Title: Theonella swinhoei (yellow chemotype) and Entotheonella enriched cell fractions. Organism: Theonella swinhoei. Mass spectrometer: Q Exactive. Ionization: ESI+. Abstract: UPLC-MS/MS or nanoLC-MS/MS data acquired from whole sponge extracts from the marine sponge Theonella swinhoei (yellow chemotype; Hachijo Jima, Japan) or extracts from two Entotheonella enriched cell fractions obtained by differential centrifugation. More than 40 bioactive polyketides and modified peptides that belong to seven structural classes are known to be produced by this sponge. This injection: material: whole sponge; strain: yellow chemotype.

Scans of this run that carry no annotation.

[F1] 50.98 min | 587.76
(175.133 79)
(362.187 74)
(418.250 328)
(419.253 99)
(474.313 999)
(475.316 368)
(476.319 77)
(530.376 105)
(531.380 44)

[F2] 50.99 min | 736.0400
(157.122 338)
(171.138 423)
(175.133 906)
(184.073 999)
(227.200 735)
(233.174 391)
(255.232 523)
(311.294 502)
(413.266 532)
(549.487 723)

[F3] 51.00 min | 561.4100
(117.091 999)
(149.023 350)
(157.122 342)
(171.099 272)
(173.079 233)
(175.133 620)
(233.175 216)
(255.232 875)
(399.256 196)
(413.266 672)

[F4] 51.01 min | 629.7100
(149.023 177)
(157.122 119)
(175.133 254)
(199.169 90)
(227.200 999)
(233.174 101)
(255.232 828)
(278.284 266)
(283.263 104)
(499.238 99)

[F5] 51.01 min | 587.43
(175.133 63)
(362.187 68)
(418.250 320)
(419.253 100)
(474.313 999)
(475.316 384)
(476.319 62)
(530.376 101)
(531.380 42)

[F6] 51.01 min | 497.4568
(59.050 331)
(67.055 329)
(69.071 445)
(81.070 733)
(83.086 473)
(95.086 999)
(97.102 487)
(109.102 747)
(111.117 240)
(123.117 295)

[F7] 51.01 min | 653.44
(135.081 87)
(149.023 314)
(157.122 413)
(175.133 999)
(176.136 86)
(223.063 144)
(227.200 487)
(233.175 400)
(243.087 272)
(355.071 125)

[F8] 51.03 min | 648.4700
(157.122 46)
(175.133 93)
(199.169 84)
(227.200 880)
(228.204 142)
(255.232 999)
(256.235 177)
(264.268 106)
(278.284 135)
(283.263 109)

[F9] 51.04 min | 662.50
(175.133 72)
(264.268 91)
(278.284 999)
(279.287 218)
(290.284 129)
(291.287 43)
(292.299 72)
(495.266 47)

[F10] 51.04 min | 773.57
(175.133 999)
(184.074 328)
(227.200 587)
(233.175 507)
(307.263 301)
(342.300 242)
(354.299 193)
(383.203 189)
(413.266 469)
(414.271 183)

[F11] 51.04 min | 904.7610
(71.086 143)
(149.023 999)
(150.027 82)
(167.034 139)
(227.200 151)
(309.278 89)

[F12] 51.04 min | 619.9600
(133.086 102)
(149.023 292)
(157.122 487)
(159.138 102)
(175.133 999)
(176.136 82)
(227.200 240)
(233.174 384)
(291.216 99)
(447.292 97)

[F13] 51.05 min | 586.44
(175.133 90)
(227.200 116)
(362.187 56)
(418.250 303)
(419.253 87)
(474.313 999)
(475.316 351)
(476.320 52)
(530.375 113)
(531.379 49)

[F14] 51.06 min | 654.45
(149.023 341)
(157.122 402)
(171.138 69)
(175.133 999)
(223.063 148)
(227.201 516)
(233.174 385)
(243.087 335)
(278.284 72)
(290.285 160)

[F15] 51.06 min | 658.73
(157.122 149)
(173.132 304)
(175.133 366)
(199.169 106)
(233.174 179)
(264.268 156)
(278.284 219)
(290.284 999)
(309.278 135)
(357.242 104)

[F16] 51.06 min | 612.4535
(157.122 404)
(175.133 999)
(227.200 549)
(233.174 430)
(285.009 411)
(299.061 351)
(355.069 419)
(499.240 362)
(532.368 305)
(533.367 318)

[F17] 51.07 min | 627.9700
(149.023 748)
(157.122 255)
(175.133 541)
(227.200 999)
(233.174 185)
(264.268 192)
(278.284 411)
(499.240 136)
(532.370 188)
(533.368 199)

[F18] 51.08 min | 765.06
(167.034 431)
(175.133 999)
(184.073 802)
(233.175 394)
(285.009 349)
(299.062 332)
(313.273 438)
(355.320 471)
(357.068 321)
(393.297 291)

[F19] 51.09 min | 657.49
(157.122 470)
(173.132 619)
(175.133 999)
(199.169 228)
(227.200 383)
(233.174 453)
(278.284 173)
(309.278 261)
(357.243 165)
(655.503 159)

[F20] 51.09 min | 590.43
(133.086 216)
(149.023 395)
(157.122 458)
(175.133 999)
(233.175 348)
(238.253 633)
(250.253 379)
(413.266 239)
(476.320 379)
(516.514 232)

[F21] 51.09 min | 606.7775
(149.023 197)
(157.122 457)
(175.133 999)
(195.084 339)
(233.174 358)
(358.195 464)
(430.217 329)
(439.203 198)
(475.315 420)
(579.259 176)

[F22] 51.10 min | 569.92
(133.086 172)
(149.023 710)
(157.122 528)
(163.133 123)
(175.133 999)
(176.136 135)
(227.200 815)
(228.204 151)
(233.174 328)
(283.264 238)

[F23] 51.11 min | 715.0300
(149.023 714)
(157.122 415)
(175.133 999)
(176.137 110)
(184.073 316)
(227.200 606)
(233.175 442)
(262.253 991)
(263.256 236)
(307.263 113)

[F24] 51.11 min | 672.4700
(149.023 833)
(157.122 340)
(173.132 616)
(175.133 870)
(199.169 596)
(227.200 999)
(233.174 374)
(278.284 477)
(290.284 991)
(309.279 544)

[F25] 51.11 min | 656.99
(157.122 426)
(173.132 691)
(175.133 999)
(199.169 242)
(227.200 439)
(233.175 451)
(278.284 225)
(290.284 175)
(309.279 240)
(654.503 196)

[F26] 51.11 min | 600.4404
(175.133 999)
(176.136 126)
(233.175 465)
(255.231 127)
(389.252 105)
(413.267 139)
(447.292 138)
(474.312 118)
(505.334 102)
(563.378 148)

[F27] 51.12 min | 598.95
(133.086 79)
(149.023 440)
(157.122 488)
(159.138 87)
(175.133 999)
(176.136 88)
(227.200 98)
(233.174 412)
(255.232 149)
(291.215 97)

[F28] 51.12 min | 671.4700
(149.023 690)
(157.122 366)
(175.133 999)
(227.201 934)
(233.175 495)
(290.284 858)
(476.327 215)
(532.368 339)
(533.369 315)
(548.352 320)

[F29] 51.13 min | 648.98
(157.122 40)
(175.133 91)
(199.169 55)
(227.200 945)
(228.204 160)
(255.232 999)
(256.235 194)
(264.268 63)
(278.284 75)
(283.263 80)

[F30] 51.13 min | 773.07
(175.133 999)
(184.073 391)
(227.200 395)
(233.175 456)
(301.140 131)
(307.262 193)
(342.299 132)
(383.204 258)
(413.266 550)
(414.269 171)

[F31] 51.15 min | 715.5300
(149.023 593)
(157.122 350)
(159.138 97)
(175.133 999)
(184.073 316)
(227.200 650)
(233.175 435)
(262.253 750)
(263.256 144)
(307.262 105)

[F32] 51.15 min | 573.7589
(133.086 124)
(149.023 302)
(157.122 460)
(159.138 87)
(175.133 999)
(176.136 94)
(182.190 161)
(227.200 118)
(233.174 388)
(413.265 220)

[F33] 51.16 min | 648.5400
(175.133 67)
(199.169 59)
(227.200 905)
(228.204 143)
(255.232 999)
(256.235 182)
(264.268 61)
(278.284 77)
(283.263 62)

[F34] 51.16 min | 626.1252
(149.023 999)
(157.122 412)
(175.133 873)
(227.200 860)
(233.174 364)
(278.284 269)
(355.070 205)
(358.195 177)
(430.216 288)
(532.366 177)

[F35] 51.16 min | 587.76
(157.122 48)
(175.133 116)
(362.186 74)
(418.250 318)
(419.254 92)
(474.313 999)
(475.316 397)
(476.320 76)
(530.376 102)

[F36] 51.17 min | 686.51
(149.023 999)
(157.122 328)
(175.133 708)
(233.174 288)
(285.009 162)
(355.070 160)
(359.028 242)
(547.471 322)
(604.527 476)
(605.533 253)

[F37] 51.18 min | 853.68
(227.201 421)
(228.204 75)
(255.232 999)
(256.235 207)
(283.263 457)
(284.266 104)

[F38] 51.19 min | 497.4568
(59.050 353)
(67.055 317)
(69.071 436)
(81.071 678)
(83.086 490)
(95.086 999)
(97.102 446)
(109.102 741)
(111.117 243)
(123.117 274)

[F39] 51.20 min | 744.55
(184.073 999)
(185.077 57)
(195.084 106)
(227.201 40)
(549.249 104)
(550.255 90)

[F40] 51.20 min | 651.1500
(149.023 97)
(157.122 162)
(175.133 379)
(227.200 999)
(228.204 309)
(233.175 167)
(255.232 913)
(256.235 365)
(264.269 79)
(283.262 83)

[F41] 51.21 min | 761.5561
(175.133 426)
(184.073 794)
(223.064 333)
(225.043 374)
(227.200 438)
(285.009 999)
(299.061 937)
(355.070 989)
(356.070 455)
(359.028 574)

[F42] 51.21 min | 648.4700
(175.133 94)
(199.169 52)
(227.200 999)
(228.204 153)
(255.232 995)
(256.235 185)
(264.268 78)
(278.284 97)
(283.263 72)

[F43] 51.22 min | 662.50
(175.133 57)
(264.268 105)
(278.284 999)
(279.287 210)
(290.284 142)
(291.287 46)
(292.299 92)
(495.266 44)

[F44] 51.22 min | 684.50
(149.023 316)
(162.113 432)
(175.133 361)
(233.174 172)
(278.284 999)
(279.287 725)
(577.538 201)
(604.527 508)
(605.532 235)
(664.605 374)

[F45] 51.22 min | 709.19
(175.133 101)
(184.073 999)
(185.077 182)
(233.175 42)

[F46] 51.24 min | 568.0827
(149.023 607)
(157.122 448)
(175.133 999)
(227.200 846)
(233.174 325)
(265.179 169)
(407.816 169)
(422.802 169)
(425.827 289)
(481.815 162)

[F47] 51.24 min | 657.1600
(157.122 413)
(173.132 537)
(175.133 999)
(227.200 349)
(233.175 462)
(278.284 207)
(290.284 165)
(389.160 219)
(390.166 218)
(462.188 337)

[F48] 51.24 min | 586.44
(149.023 60)
(157.122 63)
(175.133 168)
(227.200 221)
(362.187 68)
(418.250 304)
(419.254 89)
(474.313 999)
(475.316 347)
(530.375 119)

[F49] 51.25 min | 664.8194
(149.023 62)
(157.122 78)
(175.133 187)
(233.174 73)
(264.268 141)
(278.284 999)
(279.287 279)
(292.299 89)
(495.266 61)
(523.472 73)

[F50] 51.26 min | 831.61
(175.133 999)
(184.073 315)
(227.200 572)
(233.175 473)
(283.018 164)
(299.061 217)
(307.263 340)
(355.070 130)
(413.266 154)
(441.297 157)

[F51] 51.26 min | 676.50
(157.122 137)
(173.132 316)
(175.133 337)
(233.175 161)
(264.268 236)
(278.284 999)
(279.288 175)
(290.284 828)
(291.287 167)
(546.526 160)

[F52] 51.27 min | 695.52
(149.023 320)
(157.122 164)
(162.112 291)
(175.133 421)
(233.175 184)
(278.284 999)
(279.288 186)
(336.326 133)
(590.551 141)
(677.619 226)

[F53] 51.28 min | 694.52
(149.023 383)
(157.086 160)
(157.122 208)
(162.112 282)
(175.133 481)
(227.200 160)
(233.174 258)
(278.284 999)
(279.287 183)
(677.619 272)

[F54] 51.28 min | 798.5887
(57.071 90)
(59.050 47)
(71.086 154)
(149.023 999)
(150.027 83)
(167.034 108)

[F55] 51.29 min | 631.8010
(149.023 482)
(157.122 290)
(175.133 776)
(227.200 959)
(228.204 182)
(233.175 346)
(255.232 999)
(256.235 165)
(264.268 97)
(283.263 108)

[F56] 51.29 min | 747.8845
(157.122 91)
(175.133 216)
(184.073 999)
(185.077 142)
(195.084 177)
(227.201 66)
(233.175 99)
(550.254 113)
(551.256 135)
(552.257 65)

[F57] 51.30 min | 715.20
(149.023 567)
(157.122 383)
(175.133 999)
(184.073 261)
(227.200 620)
(233.175 382)
(262.253 751)
(263.257 148)
(291.216 105)
(508.509 102)

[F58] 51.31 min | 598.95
(133.086 80)
(149.023 312)
(157.122 447)
(159.138 76)
(175.133 999)
(176.136 99)
(227.200 115)
(233.175 364)
(255.232 127)
(291.217 68)

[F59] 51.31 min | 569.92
(157.122 380)
(175.133 999)
(227.200 886)
(228.204 160)
(233.174 342)
(278.285 137)
(283.262 147)
(413.266 123)
(422.801 166)
(457.286 116)

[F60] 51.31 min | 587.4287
(175.133 160)
(227.200 112)
(255.232 70)
(362.187 69)
(418.250 320)
(419.253 99)
(474.313 999)
(475.316 364)
(476.320 66)
(530.376 108)
